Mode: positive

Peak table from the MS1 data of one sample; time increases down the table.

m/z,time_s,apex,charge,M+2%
158.083,164,2.3e1,-,-
102.088,165,1.4e1,-,-
246.146,165,3.9e1,-,-
145.932,166,1.1e1,-,-
308.096,166,5.9e1,-,-
259.053,167,4.5e1,-,-
242.152,167,2.4e1,-,-
422.176,168,2.5e1,-,-
115.967,168,1.2e1,-,-
128.951,169,3.3e1,-,-
113.966,169,5.6e1,-,-
186.957,170,1.7e1,-,-
259.047,170,5.3e1,-,-
130.970,170,4.3e1,-,-
331.006,170,1.6e1,-,-
132.103,171,3.4e1,-,-
189.127,172,3.9e1,-,-
102.090,172,1.6e1,-,-
111.019,173,1.7e1,-,-
141.961,174,5.4e1,-,-
130.968,175,3.7e1,-,-
243.138,176,6.6e1,-,-
319.143,176,5.7e1,-,-
135.102,176,3.7e1,-,-
111.991,176,1.3e1,-,-
342.213,176,4.7e1,-,-
128.957,176,3.5e1,-,-
229.158,177,3.1e1,-,-
112.960,177,1.5e1,-,-
359.231,178,1.6e1,-,-
205.051,179,1.2e1,-,-
113.967,179,5.7e1,-,-
115.969,180,1.4e1,-,-
158.005,180,1.1e1,-,-
128.954,180,4.0e1,-,-
112.017,180,1.2e1,-,-
111.019,181,2.2e1,-,-
102.093,181,2.0e1,-,-
499.113,181,2.7e1,-,-
111.023,182,2.2e1,-,-
113.964,184,4.8e1,-,-
206.050,184,2.4e1,-,-
155.004,184,2.0e1,-,-
111.021,185,2.6e1,-,-
253.124,186,5.6e1,-,-
295.165,186,2.1e1,-,-
116.073,187,1.5e1,-,-
130.968,188,3.8e1,-,-
114.970,188,1.2e1,-,-
459.206,189,1.8e1,-,-
141.963,191,5.5e1,-,-
192.071,191,2.7e1,-,-
141.958,192,5.1e1,-,-
159.096,192,2.8e1,-,-
237.091,192,2.1e1,-,-
140.046,193,2.0e1,-,-
102.093,193,1.7e1,-,-
165.058,193,3.3e1,-,-
158.085,193,1.1e1,-,-
743.219,194,1.5e1,-,-
177.061,194,2.6e1,-,-
113.968,195,5.0e1,-,-
727.219,196,3.3e1,-,-
128.956,197,3.4e1,-,-
111.019,197,2.5e1,-,-
277.119,198,3.0e1,-,-
113.966,201,5.5e1,-,-
757.217,201,4.5e1,1,-
205.093,201,1.5e1,-,-
114.972,201,1.6e1,-,-
128.955,203,4.5e1,-,-
551.925,204,2.2e1,-,-
147.047,205,6.6e1,1,-
161.065,206,1.3e1,-,-
259.118,207,3.2e1,-,-
169.980,209,1.2e1,-,-
141.960,210,4.9e1,-,-
612.168,210,1.9e1,-,-
130.970,211,4.9e1,-,-
611.172,211,4.1e1,-,-
114.974,211,1.1e1,-,-
113.967,211,5.4e1,-,-
112.960,212,1.2e1,-,-
457.120,213,6.3e1,-,-
117.094,213,6.1e1,-,-
594.812,213,3.2e1,-,-
127.079,214,4.3e1,-,-
743.210,214,2.4e1,-,-
233.986,214,2.3e1,-,-
377.180,214,1.7e1,-,-
377.194,215,2.3e1,-,-
147.045,216,2.2e1,-,-
611.117,216,2.5e1,-,-
612.122,216,2.0e1,-,-
619.122,216,1.6e1,-,-
691.056,217,2.0e1,-,-
139.026,217,1.5e1,-,-
349.266,217,1.2e1,-,-
130.162,218,4.1e1,-,-
112.016,219,1.4e1,-,-
368.118,219,2.3e1,-,-
727.219,220,6.1e1,-,-
102.093,221,2.5e1,-,-
186.958,221,2.3e1,-,-
147.047,222,5.3e1,-,-
743.223,223,3.4e1,-,-
111.981,223,1.1e1,-,-
748.327,224,1.4e1,-,-
128.955,225,3.9e1,-,-
186.964,225,2.7e1,-,-
158.004,226,1.5e1,-,-
596.175,227,6.4e1,-,-
1214.215,228,6.5e1,-,-
607.615,228,6.2e1,-,-
634.065,228,5.6e1,-,-
680.083,228,5.1e1,-,-
635.085,228,4.8e1,-,-
1183.299,228,2.2e1,-,-
924.644,228,1.3e1,-,-
1216.233,228,3.4e1,-,-
598.161,228,2.3e1,-,-
619.114,228,2.1e1,-,-
610.130,228,1.3e1,-,-
603.147,229,4.8e1,-,-
318.208,229,1.5e1,-,-
473.251,231,1.7e1,-,-
1162.324,231,4.7e1,-,-
113.965,231,3.7e1,-,-
597.150,231,2.2e1,-,-
440.125,232,2.2e1,-,-
155.006,232,1.4e1,-,-
1146.318,232,5.3e1,-,-
1198.224,232,3.1e1,-,-
225.152,232,2.1e1,-,-
123.119,232,1.5e1,-,-
110.022,232,1.1e1,-,-
587.159,233,3.5e1,-,-
592.118,233,4.4e1,-,-
102.093,233,2.0e1,-,-
151.115,234,1.3e1,-,-
328.037,234,2.9e1,-,-
169.047,234,2.8e1,-,-
675.128,234,1.3e1,-,-
385.132,235,5.8e1,-,-
610.159,235,6.6e1,-,-
102.097,235,1.6e1,-,-
158.004,236,1.6e1,-,-
1000.132,237,1.2e1,-,-
640.278,238,6.0e1,-,-
757.216,238,5.2e1,-,-
147.048,238,1.2e1,-,-
141.965,239,4.7e1,-,-
353.058,239,3.1e1,-,-
726.026,240,4.9e1,-,-
432.010,240,4.6e1,-,-
596.187,240,4.3e1,-,-
356.083,240,3.5e1,-,-
186.956,240,2.6e1,-,-
263.151,240,1.3e1,-,-
182.982,240,1.3e1,-,-
435.988,241,6.3e1,-,-
610.266,241,5.5e1,-,-
227.165,241,2.4e1,-,-
667.084,243,2.4e1,-,-
246.198,243,3.8e1,-,-
708.073,243,2.6e1,-,-
1132.344,243,2.3e1,-,-
592.120,244,6.4e1,2,-
1748.393,244,4.5e1,-,-
280.029,244,1.3e1,-,-
567.621,244,4.8e1,-,-
603.119,244,2.4e1,-,-
434.029,246,5.4e1,-,-
102.093,246,1.5e1,-,-
111.023,247,2.7e1,-,-
112.016,247,1.2e1,-,-
563.226,247,1.2e1,-,-
128.953,248,3.7e1,-,-
592.266,248,2.1e1,-,-
141.962,249,4.2e1,-,-
642.278,249,3.0e1,-,-
643.299,249,1.9e1,-,-
1182.229,250,6.5e1,1,-
587.146,250,6.0e1,-,-
619.084,250,5.0e1,-,-
664.086,250,4.8e1,-,-
603.121,250,3.7e1,-,-
591.617,250,3.5e1,-,-
1151.303,250,2.8e1,-,-
594.126,250,2.0e1,-,-
1748.427,250,2.0e1,-,-
667.091,250,1.4e1,-,-
592.122,250,5.3e1,-,-
593.616,250,1.4e1,-,-
303.158,250,1.3e1,-,-
664.077,251,4.8e1,-,-
102.097,251,1.3e1,-,-
588.143,251,1.8e1,-,-
177.056,253,4.9e1,-,-
627.163,253,1.6e1,-,-
102.092,253,1.4e1,-,-
757.230,254,2.6e1,-,-
757.221,254,1.7e1,-,-
237.194,255,6.2e1,-,-
610.280,255,4.1e1,-,-
235.554,255,6.2e1,-,-
337.064,255,3.3e1,-,-
338.089,255,1.9e1,-,-
112.019,256,1.7e1,-,-
112.962,256,1.3e1,-,-
128.954,256,3.3e1,-,-
111.021,256,3.1e1,-,-
339.083,257,4.7e1,-,-
594.159,257,2.1e1,-,-
617.159,257,6.1e1,-,-
633.135,257,2.8e1,-,-
141.963,259,5.6e1,-,-
279.173,259,4.0e1,-,-
577.169,259,3.0e1,-,-
128.951,259,3.0e1,-,-
102.093,260,1.7e1,-,-
112.016,260,1.5e1,-,-
113.967,260,5.5e1,-,-
159.970,260,1.3e1,-,-
816.240,261,3.5e1,-,-
151.043,261,1.4e1,-,-
612.180,261,1.8e1,-,-
111.985,261,1.5e1,-,-
186.963,262,2.2e1,-,-
566.164,262,4.2e1,-,-
511.190,262,2.9e1,-,-
395.104,263,3.2e1,-,-
197.087,263,5.3e1,-,-
536.236,263,4.5e1,-,-
105.037,263,3.7e1,-,-
147.046,263,3.0e1,-,-
779.188,263,2.6e1,-,-
760.592,263,2.4e1,-,-
593.140,263,2.2e1,-,-
811.140,264,4.5e1,-,-
771.214,264,4.5e1,-,-
463.128,265,5.3e1,-,-
665.116,265,2.0e1,-,-
819.210,265,6.8e1,-,-
678.100,265,6.8e1,1,-
681.176,265,2.7e1,-,-
802.186,265,2.2e1,-,-
842.141,265,1.8e1,-,-
1302.267,265,1.7e1,-,-
219.106,266,6.5e1,-,-
320.084,266,3.6e1,-,-
804.444,267,3.3e1,-,-
155.033,267,2.6e1,-,-
209.085,267,3.3e1,-,-
804.120,267,3.1e1,-,-
542.199,268,1.9e1,-,-
600.282,268,1.7e1,-,-
737.094,269,6.9e1,-,-
736.749,269,5.5e1,-,-
611.180,269,4.1e1,-,-
737.420,269,4.4e1,-,-
111.021,270,3.8e1,-,-
771.224,270,3.4e1,-,-
358.313,271,1.4e1,-,-
211.103,271,1.6e1,-,-
177.062,271,1.5e1,-,-
565.156,272,5.1e1,-,-
699.144,272,2.8e1,-,-
593.177,272,4.2e1,-,-
668.148,272,2.1e1,-,-
112.019,272,1.6e1,-,-
147.046,273,2.1e1,-,-
611.180,274,2.6e1,-,-
154.997,274,2.0e1,-,-
423.132,274,1.5e1,-,-
186.960,274,3.0e1,-,-
756.329,274,1.9e1,-,-
110.022,274,1.2e1,-,-
787.222,276,6.2e1,-,-
158.007,276,1.4e1,-,-
461.774,276,3.7e1,-,-
285.172,277,5.4e1,-,-
163.135,277,4.3e1,-,-
363.143,277,3.3e1,-,-
107.070,277,1.4e1,-,-
370.249,278,5.9e1,-,-
481.240,278,2.9e1,-,-
554.228,278,3.7e1,-,-
559.178,279,4.1e1,-,-
578.171,279,2.6e1,-,-
251.101,279,1.7e1,-,-
137.063,279,6.0e1,-,-
539.229,279,4.7e1,-,-
609.189,280,5.2e1,-,-
596.168,280,4.7e1,-,-
209.087,280,1.4e1,-,-
351.995,281,2.2e1,-,-
148.051,282,3.8e1,-,-
289.994,282,3.1e1,-,-
280.064,282,3.0e1,-,-
360.152,282,2.7e1,-,-
263.094,282,5.9e1,-,-
332.157,282,2.1e1,-,-
589.196,283,1.8e1,-,-
464.138,284,4.8e1,-,-
533.206,284,2.9e1,-,-
374.151,284,1.4e1,-,-
831.248,284,4.2e1,-,-
316.054,284,1.6e1,-,-
735.910,284,1.6e1,-,-
130.970,285,5.2e1,-,-
110.019,285,1.4e1,-,-
177.056,286,1.1e1,-,-
802.253,286,4.3e1,-,-
625.191,286,3.1e1,-,-
102.095,287,1.7e1,-,-
331.078,287,1.2e1,-,-
186.961,288,3.1e1,-,-
111.986,288,1.9e1,-,-
115.964,288,1.6e1,-,-
207.068,289,5.9e1,-,-
596.179,289,4.1e1,-,-
267.156,289,1.1e1,-,-
165.056,290,5.0e1,-,-
823.234,290,3.5e1,-,-
375.014,291,5.6e1,-,-
195.070,291,2.6e1,-,-
158.004,291,1.4e1,-,-
1571.454,292,3.7e1,-,-
763.186,292,2.0e1,-,-
679.115,292,1.7e1,-,-
1511.422,292,3.5e1,-,-
479.113,292,2.5e1,-,-
776.502,292,1.7e1,-,-
827.143,293,3.0e1,1,-
649.092,293,2.8e1,-,-
789.200,293,1.2e1,-,-
770.214,293,5.9e1,-,-
1594.336,293,4.0e1,-,-
648.091,293,3.8e1,-,-
626.289,295,2.6e1,-,-
383.183,295,1.4e1,-,-
169.979,295,1.3e1,-,-
130.968,296,4.1e1,-,-
115.969,296,1.8e1,-,-
158.012,296,1.2e1,-,-
428.119,297,2.8e1,-,-
319.050,297,1.2e1,-,-
355.128,298,5.8e1,-,-
495.142,298,3.9e1,-,-
596.175,299,3.9e1,-,-
177.056,299,2.1e1,-,-
114.969,299,1.1e1,-,-
700.192,300,5.9e1,-,-
285.181,300,2.8e1,-,-
569.823,301,6.0e1,-,-
578.171,301,4.5e1,-,-
594.279,301,6.0e1,-,-
209.157,301,1.9e1,-,-
672.218,302,3.6e1,-,-
493.141,302,4.3e1,-,-
738.125,302,3.4e1,-,-
661.193,302,2.2e1,-,-
145.928,302,1.1e1,-,-
331.085,303,4.6e1,-,-
100.509,303,1.5e1,-,-
158.011,303,1.2e1,-,-
611.206,304,4.4e1,-,-
186.961,304,2.8e1,-,-
102.093,305,1.8e1,-,-
112.964,305,1.4e1,-,-
158.002,305,1.2e1,-,-
141.965,306,5.9e1,-,-
307.110,306,4.1e1,-,-
127.041,306,1.8e1,-,-
456.254,306,1.6e1,-,-
177.062,307,2.1e1,-,-
551.193,308,2.9e1,-,-
169.983,308,2.0e1,-,-
802.242,309,4.1e1,-,-
393.217,309,3.7e1,-,-
112.959,309,1.5e1,-,-
655.191,310,4.6e1,-,-
130.970,311,4.5e1,-,-
800.191,311,4.1e1,-,-
771.727,311,1.1e1,-,-
186.962,312,3.3e1,-,-
503.196,313,5.0e1,-,-
520.207,313,2.6e1,-,-
761.263,314,3.9e1,-,-
785.211,314,2.6e1,-,-
111.984,314,2.1e1,-,-
401.165,314,6.1e1,-,-
155.000,314,1.8e1,-,-
105.035,315,3.9e1,-,-
777.276,315,2.9e1,-,-
102.091,315,1.6e1,-,-
858.188,316,3.8e1,-,-
877.171,316,2.3e1,1,-
149.021,316,1.4e1,-,-
